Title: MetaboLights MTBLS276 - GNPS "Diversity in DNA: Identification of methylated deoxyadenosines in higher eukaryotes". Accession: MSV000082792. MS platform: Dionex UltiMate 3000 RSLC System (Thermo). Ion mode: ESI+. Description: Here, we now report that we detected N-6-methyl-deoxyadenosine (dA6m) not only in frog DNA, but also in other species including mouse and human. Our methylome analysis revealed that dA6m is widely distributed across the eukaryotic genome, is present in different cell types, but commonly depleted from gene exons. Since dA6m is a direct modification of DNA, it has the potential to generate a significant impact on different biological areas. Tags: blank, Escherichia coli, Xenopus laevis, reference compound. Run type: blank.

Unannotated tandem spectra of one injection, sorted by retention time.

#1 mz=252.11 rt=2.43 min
strong (>30%): 206.0334 178.0385 161.0293 104.0705
medium (5-30%): 233.1305 204.1036 196.0490 160.0280 148.0771 146.0812

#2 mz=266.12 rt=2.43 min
strong (>30%): 219.0918 207.0187 164.0496
medium (5-30%): 249.1024 220.0756 201.0808 182.0603 181.0762 144.0630 104.0705

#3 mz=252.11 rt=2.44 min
strong (>30%): 206.0335 178.0386 161.0294 104.0706
medium (5-30%): 204.1039 196.0487 177.0070 160.0280 148.0770 146.0809

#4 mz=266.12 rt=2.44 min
strong (>30%): 219.0918 207.0186 164.0496
medium (5-30%): 249.1021 220.0757 201.0807 200.0765 182.0603 181.0761 176.9718

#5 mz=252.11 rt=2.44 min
strong (>30%): 206.0335 178.0385 104.0706
medium (5-30%): 204.1039 196.0500 161.0296 160.0281 148.0775 146.0812 113.0959

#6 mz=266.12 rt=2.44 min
strong (>30%): 219.0917 207.0187 164.0496
medium (5-30%): 249.1023 220.0757 201.0805 200.0765 182.0602 181.0762 176.9718

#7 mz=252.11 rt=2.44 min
strong (>30%): 206.0334 178.0386 161.0293 160.0278 104.0705
medium (5-30%): 204.1039 196.0493 148.0775 146.0812 113.0961

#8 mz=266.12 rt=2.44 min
strong (>30%): 219.0918 207.0187 164.0496
medium (5-30%): 249.1024 220.0758 201.0807 182.0603 181.0761 176.9718 144.0630

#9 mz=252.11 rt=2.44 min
strong (>30%): 206.0334 178.0385 104.0706
medium (5-30%): 204.1039 196.0490 161.0297 160.0278 148.0771 146.0813 113.0962

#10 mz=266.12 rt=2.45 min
strong (>30%): 219.0918 207.0187 164.0496
medium (5-30%): 249.1025 220.0759 201.0807 200.0767 182.0603 181.0762 176.9719

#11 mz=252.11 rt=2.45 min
strong (>30%): 206.0335 178.0387 160.0278 113.0959 104.0705
medium (5-30%): 204.1036 196.0487 161.0292 148.0773 146.0810

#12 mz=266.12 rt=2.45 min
strong (>30%): 219.0918 207.0187 164.0496
medium (5-30%): 249.1024 220.0757 201.0807 200.0768 182.0604 181.0761 176.9718
